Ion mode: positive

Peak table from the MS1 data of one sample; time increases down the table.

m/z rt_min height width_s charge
248.865 17.83 9.9e1 3 -
496.745 17.83 7.6e1 6 -
493.744 17.83 6.5e1 4 -
146.984 17.84 1.1e2 7 -
124.962 17.84 8.9e1 8 -
178.993 17.85 1.8e2 8 -
149.991 17.85 1.1e2 9 -
110.981 17.85 6.6e1 5 -
341.895 17.85 4.5e1 4 -
108.964 17.86 1.8e2 9 -
223.990 17.86 1.4e2 7 -
126.970 17.86 1.1e2 10 -
496.252 17.86 9.4e1 6 -
195.994 17.86 8.6e1 5 1
135.930 17.87 1.8e2 4 -
176.955 17.88 1.7e2 2 -
239.902 17.88 5.1e1 6 -
201.979 17.89 8.1e1 3 -
179.992 17.89 4.5e1 6 -
172.960 17.89 1.6e2 5 -
110.954 17.89 5.1e1 8 -
160.951 17.89 4.6e1 4 -
245.862 17.91 4.9e1 8 -
158.005 17.92 5.9e1 9 -
110.019 17.93 9.5e1 11 -
271.891 17.93 7.1e1 6 -
241.886 17.93 6.2e1 10 -
289.889 17.94 8.0e1 24 -
142.995 17.94 5.1e1 5 -
250.863 17.94 5.0e1 5 -
122.967 17.94 5.6e1 11 -
408.791 17.94 5.5e1 3 -
114.281 17.94 5.4e1 10 -
291.883 17.94 4.3e1 7 -
159.972 17.95 9.7e1 4 -
303.875 17.95 5.4e1 4 -
318.796 17.95 5.1e1 10 -
270.883 17.95 4.3e1 6 -
112.960 17.96 1.2e2 13 -
263.871 17.97 9.9e1 3 -
363.791 17.97 9.7e1 10 -
248.862 17.97 9.3e1 8 -
285.892 17.97 6.2e1 5 -
294.870 17.97 5.6e1 9 -
296.872 17.97 5.2e1 8 -
265.868 17.97 4.7e1 6 -
142.963 17.98 1.7e2 41 -
408.785 17.98 9.3e1 8 -
297.872 17.98 5.5e1 5 -
306.888 17.98 5.4e1 6 -
244.868 17.99 9.2e1 11 -
149.937 17.99 8.8e1 14 -
404.783 17.99 6.0e1 5 -
405.776 17.99 5.5e1 3 -
260.879 17.99 6.0e1 6 -
172.957 17.99 4.9e1 4 -
263.869 18.00 9.6e1 4 -
147.937 18.00 9.3e1 10 -
380.833 18.00 4.8e1 4 -
156.973 18.01 8.2e1 13 -
318.790 18.01 5.0e1 4 -
111.971 18.02 1.7e2 20 -
139.965 18.02 1.6e2 39 -
126.971 18.02 5.9e1 10 -
144.981 18.03 6.1e1 5 -
476.702 18.03 4.6e1 6 -
304.890 18.04 6.5e1 5 -
288.888 18.04 5.0e1 7 -
302.866 18.05 1.2e2 6 -
303.870 18.05 7.2e1 4 -
405.763 18.05 7.0e1 4 -
301.863 18.05 6.6e1 3 -
294.879 18.05 5.8e1 5 -
474.691 18.05 4.9e1 12 -
103.960 18.05 4.6e1 10 -
447.772 18.05 4.5e1 5 -
300.873 18.05 1.3e2 11 -
255.855 18.05 9.2e1 20 -
131.976 18.05 6.1e1 18 -
299.879 18.05 6.0e1 6 -
298.868 18.06 9.9e1 10 -
261.856 18.06 8.2e1 5 -
144.986 18.06 4.8e1 4 -
400.756 18.06 4.7e1 5 -
145.929 18.06 4.4e1 4 -
402.752 18.07 7.1e1 6 -
446.766 18.07 4.7e1 7 -
624.616 18.07 4.4e1 4 -
405.755 18.08 6.8e1 7 -
499.681 18.08 4.3e1 7 -
257.855 18.09 1.5e2 25 -
159.969 18.09 1.3e2 45 -
255.857 18.09 9.9e1 6 -
304.850 18.09 7.3e1 7 -
478.685 18.09 6.7e1 8 -
155.000 18.09 5.2e1 4 -
288.892 18.09 4.4e1 5 -
259.858 18.10 2.0e2 21 -
383.838 18.10 9.1e1 8 -
247.863 18.10 4.6e1 10 -
445.765 18.10 4.8e1 4 -
441.762 18.10 4.6e1 9 -
440.770 18.10 4.5e1 5 -
253.857 18.12 1.1e2 5 1
401.750 18.13 7.8e1 6 -
443.760 18.13 4.9e1 3 -
149.935 18.14 7.5e1 15 -
301.855 18.14 5.5e1 11 -
131.932 18.14 4.8e1 16 -
285.892 18.15 4.8e1 5 -
377.844 18.16 4.7e1 5 -
406.766 18.16 4.4e1 5 -
399.749 18.17 6.3e1 15 -
407.754 18.17 5.3e1 10 -
388.842 18.17 5.1e1 4 -
296.873 18.17 5.0e1 6 -
480.696 18.17 4.5e1 5 -
302.862 18.18 8.6e1 3 -
403.752 18.18 6.3e1 11 -
381.845 18.19 7.0e1 6 -
145.931 18.19 5.3e1 7 -
491.749 18.19 5.1e1 5 -
489.740 18.21 4.9e1 4 -
258.874 18.21 1.5e2 6 -
488.735 18.21 4.8e1 6 -
380.843 18.22 1.1e2 15 -
253.859 18.22 8.8e1 4 -
302.868 18.23 7.7e1 3 -
405.758 18.23 6.0e1 3 -
255.859 18.24 6.2e1 8 -
402.749 18.24 5.4e1 4 -
139.987 18.25 1.1e2 14 -
487.746 18.25 6.8e1 9 -
388.845 18.26 6.0e1 6 -
112.961 18.26 4.5e1 5 -
384.842 18.27 1.0e2 28 -
491.741 18.27 5.7e1 5 -
379.844 18.27 5.6e1 11 -
383.841 18.28 1.1e2 17 -
298.867 18.29 6.7e1 7 -
408.781 18.29 4.5e1 3 -
186.958 18.30 1.9e2 5 -
258.878 18.30 1.4e2 5 -
386.842 18.30 1.1e2 45 -
385.842 18.30 8.7e1 24 -
341.816 18.30 5.2e1 12 -
342.811 18.32 5.1e1 6 -
380.841 18.32 1.2e2 15 -
253.854 18.32 7.4e1 3 -
381.840 18.32 6.7e1 10 -
381.844 18.33 7.3e1 4 -
487.747 18.33 6.1e1 6 -
546.668 18.33 4.3e1 5 -
489.747 18.34 6.6e1 6 -
379.842 18.35 6.1e1 13 -
339.813 18.35 5.8e1 4 -
404.757 18.35 4.8e1 12 -
382.841 18.36 1.2e2 29 -
403.747 18.36 5.5e1 5 -
259.854 18.37 9.9e1 4 -
399.753 18.37 4.7e1 10 -
256.858 18.38 8.2e1 7 -
377.842 18.38 5.2e1 25 -
341.813 18.38 5.2e1 4 -
263.868 18.38 4.5e1 8 -
298.863 18.40 6.8e1 8 -
138.974 18.40 5.6e1 18 -
257.853 18.41 5.9e1 15 -
125.965 18.41 4.8e1 11 -
147.941 18.42 8.5e1 10 -
253.857 18.42 6.1e1 19 -
343.814 18.42 5.6e1 18 -
485.744 18.42 5.3e1 17 -
383.844 18.43 1.1e2 9 -
381.843 18.43 6.2e1 3 -
380.846 18.43 1.0e2 6 -
287.888 18.43 7.6e1 8 -
489.748 18.45 6.0e1 11 -
388.840 18.46 5.6e1 4 -
385.844 18.47 7.9e1 10 -
339.819 18.47 5.8e1 13 -
378.841 18.48 6.2e1 5 -
403.754 18.48 4.9e1 4 -
256.854 18.49 6.0e1 7 -
488.757 18.49 5.1e1 6 -
345.816 18.52 4.5e1 9 -
147.945 18.53 7.1e1 8 -
388.846 18.53 5.0e1 3 -
149.937 18.53 4.7e1 5 -
491.756 18.54 5.4e1 5 -
382.844 18.54 1.1e2 13 -
490.752 18.55 4.4e1 11 -
140.954 18.58 7.1e1 23 -
344.818 18.59 4.7e1 5 -
139.990 18.60 1.0e2 7 -
380.842 18.60 9.6e1 25 -
384.842 18.60 9.3e1 19 -
341.817 18.60 6.0e1 12 -
403.748 18.62 4.4e1 5 -
287.889 18.62 4.3e1 5 -
491.749 18.63 4.7e1 5 -
381.842 18.65 6.8e1 12 -
259.860 18.65 6.4e1 8 -
117.962 18.65 5.5e1 15 -
343.814 18.65 5.6e1 15 -
379.838 18.66 4.9e1 3 -
202.128 18.66 4.3e1 13 -
114.957 18.67 9.9e1 5 -
345.812 18.69 4.6e1 11 -
281.050 18.70 4.7e1 9 -
341.821 18.71 5.6e1 3 -
489.754 18.72 6.3e1 8 -
149.934 18.72 6.0e1 10 -
118.946 18.74 4.9e1 22 -
161.971 18.75 4.7e1 34 -
246.862 18.76 5.4e1 7 -
485.748 18.76 4.6e1 3 -
142.961 18.77 8.9e1 22 -
379.844 18.77 4.4e1 20 -
382.841 18.78 8.1e1 15 -
149.937 18.81 4.6e1 3 -
144.964 18.82 4.6e1 18 -
147.945 18.83 6.8e1 6 -
384.845 18.83 6.7e1 3 -
341.814 18.83 6.4e1 12 -
142.991 18.85 7.5e1 42 -
384.839 18.88 7.0e1 4 -
182.970 18.89 1.5e2 8 -
385.843 18.90 4.8e1 6 -
339.812 18.91 5.3e1 4 -
345.811 18.91 4.6e1 6 -
116.953 18.93 5.6e1 12 -
182.963 18.93 1.1e2 6 -
491.751 18.94 4.4e1 5 -
140.952 18.95 4.6e1 4 -
281.049 18.96 6.0e1 4 -
149.938 18.98 5.2e1 11 -
386.839 18.99 4.9e1 4 -
258.882 18.99 4.4e1 4 -
343.816 19.00 5.8e1 17 -
147.944 19.01 7.3e1 7 -
117.936 19.01 5.0e1 25 -
182.967 19.07 1.4e2 25 -
281.052 19.07 6.0e1 17 1
382.843 19.10 5.8e1 9 -
384.841 19.11 5.9e1 10 -
149.934 19.11 4.4e1 14 -
142.962 19.15 5.8e1 5 -
139.963 19.16 5.7e1 13 -
147.947 19.19 7.8e1 6 -
341.813 19.21 5.5e1 10 -
342.813 19.21 4.3e1 8 -
202.128 19.23 4.6e1 12 -
186.970 19.25 2.2e2 3 -
142.990 19.25 7.5e1 5 -
382.839 19.25 5.6e1 6 -
161.970 19.26 4.6e1 16 -
139.987 19.27 1.2e2 14 -
384.841 19.27 6.0e1 10 -
125.967 19.28 5.2e1 18 -
342.818 19.28 4.8e1 31 -
383.839 19.29 5.8e1 8 -
339.820 19.29 4.6e1 7 -
297.083 19.31 7.9e1 29 -
343.812 19.31 4.3e1 6 -
117.960 19.32 6.3e1 24 -
382.845 19.34 5.6e1 4 -
100.965 19.35 4.5e1 10 -
147.946 19.36 7.3e1 4 -
380.840 19.36 4.9e1 4 -
297.082 19.43 6.7e1 7 -
125.968 19.46 5.3e1 11 -
